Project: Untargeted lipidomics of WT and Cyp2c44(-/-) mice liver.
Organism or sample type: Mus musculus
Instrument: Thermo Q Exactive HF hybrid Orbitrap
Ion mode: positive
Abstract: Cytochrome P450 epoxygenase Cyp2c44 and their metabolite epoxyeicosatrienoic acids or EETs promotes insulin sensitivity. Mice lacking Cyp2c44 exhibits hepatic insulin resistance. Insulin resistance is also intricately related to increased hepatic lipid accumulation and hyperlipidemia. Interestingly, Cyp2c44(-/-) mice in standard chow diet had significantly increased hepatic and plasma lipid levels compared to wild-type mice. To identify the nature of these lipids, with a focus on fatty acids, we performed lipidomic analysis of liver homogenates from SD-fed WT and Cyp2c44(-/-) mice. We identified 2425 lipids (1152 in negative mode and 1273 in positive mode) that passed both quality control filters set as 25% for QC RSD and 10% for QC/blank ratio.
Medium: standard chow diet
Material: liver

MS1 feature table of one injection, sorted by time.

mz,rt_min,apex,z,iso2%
624.3513,5.97,1.4e6,1,-
350.3263,5.97,1.1e6,-,-
772.4763,5.97,1.0e6,1,-
495.4625,5.98,4.3e6,1,-
408.2302,5.98,3.9e6,1,-
536.3340,5.98,3.5e6,1,-
317.2475,5.98,1.7e6,-,-
658.3654,6.00,8.5e6,1,13
678.4637,6.00,1.6e6,-,-
814.4399,6.00,1.5e6,1,-
351.3256,6.02,7.3e6,1,-
446.3986,6.02,2.1e6,-,-
782.4834,6.02,1.6e6,1,-
466.3290,6.02,1.1e6,-,-
369.3837,6.04,2.0e6,-,-
892.4838,6.04,1.5e6,-,-
768.4681,6.04,1.2e6,-,-
372.2932,6.06,1.9e6,-,-
426.3938,6.07,7.6e6,1,-
452.3157,6.07,2.2e6,-,-
694.4307,6.07,1.1e6,-,-
468.4402,6.07,1.0e6,-,-
672.4227,6.09,8.2e6,-,-
668.4115,6.09,3.1e6,1,-
526.4462,6.09,2.3e6,1,-
322.2716,6.10,5.3e6,-,-
442.3310,6.10,3.1e6,-,-
464.3136,6.10,3.1e6,-,-
636.4052,6.10,2.6e6,1,-
564.3266,6.10,2.4e6,-,-
438.3928,6.10,2.3e6,-,-
728.4129,6.10,1.5e6,-,-
410.3736,6.10,1.3e6,-,-
440.3722,6.10,1.3e6,-,-
718.3978,6.10,1.3e6,-,-
644.3932,6.12,4.1e6,1,-
828.5025,6.12,3.5e6,1,-
706.4303,6.12,3.2e6,1,-
910.5330,6.12,2.6e6,1,-
740.4361,6.12,2.0e6,-,-
764.4729,6.12,1.9e6,-,-
952.5025,6.12,1.8e6,1,-
860.4909,6.12,1.6e6,1,-
392.2280,6.12,1.6e6,-,-
708.4774,6.12,1.4e6,-,-
682.4055,6.12,1.1e6,-,-
762.4915,6.12,1.1e6,-,-
658.4074,6.12,1.1e6,-,-
341.1571,6.12,1.1e6,-,-
656.3933,6.12,1.1e6,-,-
680.4148,6.12,9.1e5,-,-
902.5407,6.13,9.3e6,1,20
676.4553,6.13,5.7e6,1,30
444.4044,6.13,5.1e6,1,-
664.4188,6.13,5.1e6,1,-
496.3399,6.13,4.9e6,1,-
303.2319,6.13,4.7e6,1,-
396.3946,6.13,4.5e6,1,-
854.5565,6.13,4.5e6,1,-
732.4457,6.13,4.4e6,1,-
381.2973,6.13,4.0e6,-,-
678.4350,6.13,4.0e6,1,-
454.3884,6.13,3.8e6,-,-
650.4043,6.13,3.6e6,-,-
852.5408,6.13,3.5e6,1,-
660.4243,6.13,3.3e6,-,-
994.5505,6.13,3.2e6,1,19
284.2584,6.13,3.0e6,-,-
966.5194,6.13,3.0e6,1,-
886.5462,6.13,3.0e6,1,29
884.5295,6.13,2.7e6,1,-
778.4875,6.13,2.3e6,-,-
482.3242,6.13,2.2e6,-,-
814.5229,6.13,2.2e6,1,-
772.4776,6.13,2.1e6,1,-
500.4300,6.13,2.1e6,1,-
812.5076,6.13,2.0e6,1,-
848.5659,6.13,1.9e6,1,-
862.5472,6.13,1.9e6,1,-
556.4586,6.13,1.6e6,-,-
726.4207,6.13,1.6e6,-,-
758.4607,6.13,1.6e6,-,-
528.4260,6.13,1.5e6,-,-
580.3602,6.13,1.5e6,-,-
676.3827,6.13,1.5e6,-,-
962.5601,6.13,1.4e6,1,-
491.3692,6.13,1.4e6,-,-
754.4280,6.13,1.4e6,-,-
654.4008,6.13,1.3e6,-,-
518.4213,6.13,1.3e6,-,-
397.1828,6.13,1.3e6,-,-
826.4858,6.13,1.3e6,-,-
594.3779,6.13,1.3e6,-,-
570.4744,6.13,1.2e6,1,-
351.2294,6.13,1.2e6,-,-
692.4500,6.13,1.2e6,-,-
896.5683,6.13,1.2e6,-,-
481.4253,6.13,1.2e6,-,-
936.5484,6.13,1.1e6,-,-
339.1417,6.13,1.1e6,-,-
